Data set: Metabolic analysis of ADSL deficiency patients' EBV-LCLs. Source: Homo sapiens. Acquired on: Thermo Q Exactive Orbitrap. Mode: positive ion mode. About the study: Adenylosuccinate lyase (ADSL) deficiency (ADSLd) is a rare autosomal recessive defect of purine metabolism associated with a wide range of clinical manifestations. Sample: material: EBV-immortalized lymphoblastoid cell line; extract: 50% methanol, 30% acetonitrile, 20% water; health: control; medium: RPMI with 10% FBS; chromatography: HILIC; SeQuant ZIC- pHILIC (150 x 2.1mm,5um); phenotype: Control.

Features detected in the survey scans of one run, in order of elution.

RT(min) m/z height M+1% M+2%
8.73 318.900 8.6e4 - -
8.73 188.128 8.6e4 - -
8.75 240.108 3.8e5 - -
8.75 213.123 1.6e5 - -
8.75 360.047 1.2e5 - -
8.75 171.120 9.6e4 - -
8.75 362.023 8.8e4 - -
8.75 264.159 8.8e4 - -
8.77 141.114 1.1e6 - -
8.77 170.081 1.7e5 - -
8.77 296.918 1.0e5 - -
8.77 184.097 9.2e4 - -
8.77 171.107 8.8e4 - -
8.77 373.155 8.5e4 - -
8.79 205.144 2.7e5 - -
8.79 158.097 1.0e5 - -
8.81 256.059 1.6e5 - -
8.81 296.052 1.3e5 - -
8.87 139.018 6.3e5 - -
8.87 126.055 3.8e5 - -
8.87 103.955 2.7e5 - -
8.87 263.074 2.0e5 - -
8.87 237.170 1.1e5 - -
8.87 372.186 9.7e4 - -
8.87 220.118 8.4e4 - -
8.90 251.000 3.9e5 - -
8.90 112.087 3.9e5 - -
8.90 130.086 3.4e5 - -
8.90 98.984 2.8e5 - -
8.90 246.134 1.1e5 - -
8.90 142.123 1.1e5 - -
8.90 244.079 1.1e5 - -
8.90 159.996 9.7e4 - -
8.90 309.986 8.7e4 - -
8.92 195.080 8.4e4 - -
8.92 168.102 8.3e4 - -
8.94 336.311 9.9e4 - -
8.94 211.144 8.1e4 - -
8.96 126.022 8.1e5 - -
8.96 168.077 1.1e5 - -
8.96 328.160 9.2e4 - -
8.98 269.994 1.9e5 - -
8.98 342.202 1.2e5 - -
8.98 217.118 1.1e5 - -
8.98 111.044 1.1e5 - -
8.98 212.113 1.0e5 - -
8.98 212.011 9.0e4 - -
9.00 305.070 2.1e5 - -
9.02 164.029 6.1e5 - -
9.02 375.117 2.3e5 - -
9.02 212.078 1.3e5 - -
9.02 327.051 1.0e5 - -
9.02 204.022 1.0e5 - -
9.04 385.129 5.0e5 - -
9.04 120.069 9.5e4 - -
9.06 74.060 9.3e5 - -
9.06 311.026 2.7e5 - -
9.06 274.092 1.9e5 - -
9.06 427.154 1.4e5 - -
9.06 446.066 1.1e5 - -
9.06 331.153 1.0e5 - -
9.06 162.985 9.1e4 - -
9.06 71.073 8.6e4 - -
9.06 448.064 8.5e4 - -
9.06 333.008 8.2e4 - -
9.06 348.029 8.2e4 - -
9.08 236.073 5.8e5 - -
9.08 275.104 4.6e5 15 -
9.08 400.244 3.6e5 23 -
9.08 98.984 3.4e5 - -
9.08 279.159 3.0e5 - -
9.08 161.092 3.0e5 - -
9.08 204.087 2.3e5 - -
9.08 447.160 1.3e5 - -
9.08 232.041 1.1e5 - -
9.08 84.044 1.1e5 - -
9.08 98.060 9.8e4 - -
9.08 217.070 9.3e4 - -
9.08 297.148 8.8e4 - -
9.08 174.992 8.2e4 - -
9.11 193.095 2.9e5 - -
9.11 258.110 2.7e5 - -
9.11 206.102 1.1e5 - -
9.11 413.119 1.1e5 - -
9.11 234.065 1.0e5 - -
9.11 179.128 8.9e4 - -
9.11 115.095 8.8e4 - -
9.11 173.081 8.8e4 - -
9.13 128.018 7.8e5 - -
9.13 381.074 3.4e5 - -
9.13 310.113 1.8e5 - -
9.13 126.016 1.3e5 - -
9.13 298.097 1.2e5 - -
9.13 215.103 1.1e5 - -
9.13 242.158 9.5e4 - -
9.15 169.986 1.0e6 - -
9.15 316.982 3.4e5 - -
9.15 233.063 1.5e5 - -
9.15 292.103 8.1e4 - -
9.17 295.000 3.2e5 - -
9.17 196.080 2.4e5 - -
9.17 441.997 2.0e5 - -
9.17 401.195 1.3e5 - -
9.17 567.011 1.1e5 - -
9.19 315.158 8.3e5 13 -
9.19 212.104 4.6e5 - -
9.19 126.055 4.1e5 - -
9.19 126.026 2.8e5 - -
9.19 212.109 2.6e5 - -
9.19 382.201 2.2e5 - -
9.19 245.080 2.0e5 - -
9.19 212.078 1.9e5 - -
9.19 229.118 1.7e5 - -
9.19 178.071 1.5e5 - -
9.19 126.028 1.4e5 - -
9.19 203.103 1.4e5 - -
9.19 212.179 1.3e5 - -
9.19 168.069 1.2e5 - -
9.19 142.117 1.1e5 - -
9.19 140.071 1.1e5 - -
9.19 172.133 9.9e4 - -
9.19 131.118 9.2e4 - -
9.19 150.000 8.7e4 - -
9.19 118.082 8.6e4 - -
9.21 570.179 2.3e5 - -
9.21 670.044 1.2e5 - -
9.21 220.182 1.1e5 - -
9.23 398.033 4.9e5 - -
9.23 212.106 4.6e5 - -
9.23 484.107 3.4e5 - -
9.23 189.030 3.2e5 - -
9.23 359.092 2.5e5 - -
9.23 545.030 1.7e5 - -
9.23 795.057 9.8e4 - -
9.25 143.049 8.4e5 - -
9.25 212.087 4.1e5 - -
9.25 108.011 3.5e5 - -
9.25 212.123 1.6e5 - -
9.25 376.051 1.6e5 - -
9.25 773.077 1.5e5 - -
9.25 253.032 1.4e5 - -
9.25 144.066 1.1e5 - -
9.25 501.066 1.0e5 - -
9.25 162.076 1.0e5 - -
9.25 130.123 9.9e4 - -
9.25 252.189 9.8e4 - -
9.25 226.144 8.9e4 - -
9.25 182.118 8.5e4 - -
9.27 86.060 9.0e5 - -
9.27 420.015 3.8e5 - -
9.27 127.021 3.1e5 - -
9.27 273.018 1.6e5 - -
9.27 391.284 1.6e5 - -
9.27 648.062 1.2e5 - -
9.27 236.113 1.1e5 - -
9.27 200.128 1.0e5 - -
9.27 158.173 9.5e4 - -
9.27 162.984 9.1e4 - -
9.27 692.025 9.0e4 - -
9.27 537.166 8.3e4 - -
9.29 523.048 2.9e5 - -
9.29 196.064 1.7e5 - -
9.29 405.189 1.3e5 - -
9.29 127.019 1.3e5 - -
9.29 154.086 1.2e5 - -
9.29 231.134 1.2e5 - -
9.29 130.050 1.1e5 - -
9.29 175.091 1.0e5 - -
9.29 210.113 9.4e4 - -
9.29 402.128 8.4e4 - -
9.32 211.012 2.3e5 - -
9.32 152.071 1.5e5 - -
9.32 506.088 1.5e5 - -
9.32 112.051 1.2e5 - -
9.32 146.092 1.2e5 - -
9.32 171.120 1.0e5 - -
9.32 251.175 9.8e4 - -
9.32 244.079 8.9e4 - -
9.34 111.067 3.5e5 - -
9.34 212.081 1.9e5 - -
9.34 463.979 1.4e5 - -
9.34 174.113 1.3e5 - -
9.34 149.100 1.2e5 - -
9.34 439.382 1.2e5 - -
9.34 216.123 1.2e5 - -
9.34 212.075 1.2e5 - -
9.34 588.994 1.0e5 - -
9.34 191.082 9.3e4 - -
9.34 267.159 8.6e4 - -
9.34 171.982 8.3e4 - -
9.34 570.457 8.1e4 - -
9.36 176.092 4.3e5 - -
9.36 186.124 1.7e5 - -
9.36 212.181 1.1e5 - -
9.36 150.091 1.0e5 - -
9.36 348.070 8.6e4 - -
9.36 104.067 8.3e4 - -
9.38 145.097 3.1e5 - -
9.38 209.978 2.6e5 - -
9.38 132.074 2.6e5 - -
9.38 185.092 1.6e5 - -
9.38 237.911 1.4e5 - -
9.38 528.070 1.3e5 - -
9.38 413.119 8.1e4 - -
9.40 423.183 2.2e5 - -
9.40 151.033 1.6e5 - -
9.40 205.118 1.5e5 - -
9.40 275.950 1.3e5 - -
9.40 150.113 1.2e5 - -
9.42 133.063 5.0e5 - -
9.42 98.984 3.5e5 - -
9.42 132.106 2.9e5 - -
9.42 132.023 2.7e5 - -
9.42 101.060 1.6e5 - -
9.42 288.225 1.6e5 - -
9.42 103.087 1.4e5 - -
9.42 196.097 1.2e5 - -
9.42 225.123 1.1e5 - -
9.42 212.178 1.0e5 - -
9.44 127.050 2.6e5 - -
9.44 152.047 2.3e5 - -
9.44 306.181 1.6e5 - -
9.44 140.069 1.4e5 - -
9.44 226.107 1.2e5 - -
9.44 458.066 1.1e5 - -
9.44 426.058 1.1e5 - -
9.46 139.018 7.5e5 - -
9.46 191.103 3.0e5 - -
9.46 325.143 2.4e5 - -
9.46 323.026 2.0e5 - -
9.46 97.991 1.8e5 - -
9.46 212.082 1.8e5 - -
9.46 110.060 1.3e5 - -
9.46 217.070 1.0e5 - -
9.46 363.018 1.0e5 - -
9.48 195.088 4.8e5 - -
9.48 212.011 1.5e5 - -
9.48 656.252 1.4e5 - -
9.48 340.122 1.2e5 - -
9.48 218.110 9.2e4 - -
9.50 173.092 6.1e5 - -
9.50 149.023 3.3e5 - -
9.50 215.094 2.3e5 - -
9.50 276.196 2.3e5 - -
9.50 281.994 2.0e5 - -
9.50 212.109 1.8e5 - -
9.50 251.054 1.7e5 - -
9.50 198.112 1.5e5 - -
9.50 460.063 1.4e5 - -
9.50 236.081 1.2e5 - -
9.52 216.066 1.0e6 - -
9.52 194.102 9.3e5 6 -
9.52 176.029 5.3e5 - -
9.52 329.069 2.5e5 - -
9.52 154.047 1.8e5 - -
9.52 198.124 1.8e5 - -
9.52 332.999 1.7e5 - -
9.52 196.073 1.7e5 - -
9.52 252.048 1.4e5 - -
9.52 178.107 1.1e5 - -
9.55 216.022 4.3e5 - -
9.55 132.108 3.2e5 - -
9.55 132.055 3.0e5 - -
9.55 332.076 2.9e5 - -
9.55 487.189 1.4e5 - -
9.55 243.134 1.1e5 - -
9.55 260.172 1.1e5 - -
9.57 248.144 2.8e5 - -
9.57 387.117 2.7e5 - -
9.57 122.097 2.6e5 - -
9.57 427.154 2.6e5 - -
9.57 132.110 2.5e5 - -
9.57 132.053 2.5e5 - -
9.57 212.062 2.3e5 - -
9.57 416.056 1.7e5 - -
9.57 87.063 1.6e5 - -
9.59 230.096 4.9e5 - -
9.59 339.621 3.9e5 - -
9.59 236.150 2.5e5 - -
9.59 418.052 1.8e5 - -
9.59 465.207 1.6e5 - -
9.59 328.186 1.3e5 - -
9.61 110.071 9.4e5 - -
9.61 365.146 3.1e5 - -
9.61 172.110 1.4e5 - -
9.63 129.102 5.4e5 - -
9.63 131.082 5.3e5 - -
9.63 107.090 2.3e5 - -
9.63 87.044 8.4e4 - -
9.65 81.045 8.0e5 - -
9.65 139.018 7.8e5 - -
9.65 132.035 7.7e5 - -
9.65 136.048 6.0e5 - -
9.65 95.060 5.8e5 - -
9.65 145.986 4.2e5 - -
9.65 127.087 3.9e5 - -
9.65 105.042 3.6e5 - -
9.65 72.055 2.4e5 - -
9.65 147.984 2.3e5 - -
9.65 325.154 2.3e5 - -
9.65 135.085 1.3e5 - -
9.65 249.156 1.0e5 - -
9.65 235.025 8.7e4 - -
9.67 104.107 1.1e6 - -
9.67 132.034 1.1e6 - -
9.67 132.088 6.7e5 - -
9.67 263.146 6.2e5 - -
9.67 142.086 2.6e5 - -
9.67 138.055 2.1e5 - -
9.67 115.050 2.0e5 - -
9.67 143.118 1.8e5 - -
9.67 131.709 1.0e5 - -
9.69 98.984 3.1e5 - -
9.69 164.092 1.8e5 - -
9.71 290.135 3.3e5 - -
9.71 174.011 2.7e5 - -
9.71 87.079 1.2e5 - -
9.71 161.092 8.5e4 - -
9.73 74.096 4.6e5 - -
9.73 389.179 3.0e5 - -
9.73 200.173 2.6e5 - -
9.73 146.165 2.5e5 - -
9.73 432.280 2.3e5 - -
9.73 610.184 1.8e5 - -
9.75 132.034 9.4e5 - -
9.75 132.097 4.7e5 - -
9.75 184.073 3.1e5 - -
9.75 132.054 3.1e5 - -
9.75 411.161 2.0e5 - -
9.75 166.094 9.9e4 - -
9.77 132.063 6.0e5 - -
9.77 133.084 5.2e5 - -
9.77 537.195 3.8e5 - -
9.77 336.087 2.7e5 - -
9.77 253.180 2.5e5 - -
9.77 362.084 2.4e5 - -
9.77 512.416 9.0e4 - -
9.80 139.018 8.1e5 - -
9.80 132.036 6.1e5 - -
9.80 302.074 3.0e5 - -
9.80 259.108 3.0e5 - -
9.82 574.094 7.6e5 19 -
9.82 296.066 6.0e5 - -
9.82 333.169 2.9e5 - -
9.82 168.946 2.3e5 - -
9.82 380.337 2.2e5 - -
9.82 152.071 1.4e5 - -
9.82 167.107 1.3e5 - -
9.84 98.984 3.3e5 - -
9.84 258.065 1.8e5 - -
9.84 151.033 1.7e5 - -
9.84 469.198 1.6e5 - -
9.84 103.123 1.4e5 - -
9.84 258.223 1.4e5 - -
9.84 231.098 1.4e5 - -
9.84 257.995 1.3e5 - -
9.84 401.214 1.3e5 - -
9.84 124.998 1.2e5 - -
9.84 204.123 1.1e5 - -
9.84 170.092 8.6e4 - -
9.86 111.055 5.7e5 - -
9.86 108.056 5.5e5 - -
9.86 159.077 3.4e5 - -
9.86 144.928 1.5e5 - -
9.86 112.051 1.2e5 - -
9.86 183.102 1.1e5 - -
9.86 179.128 1.0e5 - -
9.86 340.154 1.0e5 - -
9.86 217.118 9.9e4 - -
9.86 130.123 9.1e4 - -
9.86 221.018 8.8e4 - -
9.86 173.081 8.6e4 - -
9.86 157.028 8.5e4 - -
9.88 157.074 2.7e5 - -
9.88 142.086 1.8e5 - -
9.88 411.094 1.4e5 - -
9.88 476.306 1.3e5 - -
9.88 280.165 1.2e5 - -
9.88 212.010 1.1e5 - -
9.88 177.055 1.1e5 - -
9.88 180.102 1.0e5 - -
9.88 282.170 1.0e5 - -
9.88 298.097 9.8e4 - -
9.88 198.185 9.3e4 - -
9.88 214.107 8.1e4 - -
9.90 349.118 5.2e5 17 -
9.90 300.202 2.4e5 - -
9.90 112.023 2.0e5 - -
9.90 204.087 1.7e5 - -
9.90 212.061 1.6e5 - -
9.90 218.102 1.5e5 - -
9.90 391.284 1.4e5 - -
9.90 190.050 1.1e5 - -
9.90 142.123 9.8e4 - -
9.90 358.050 9.3e4 - -
9.90 269.111 9.0e4 - -
9.90 264.159 8.9e4 - -
9.92 193.984 2.6e5 - -
9.92 365.079 2.0e5 - -
9.92 259.955 1.4e5 - -
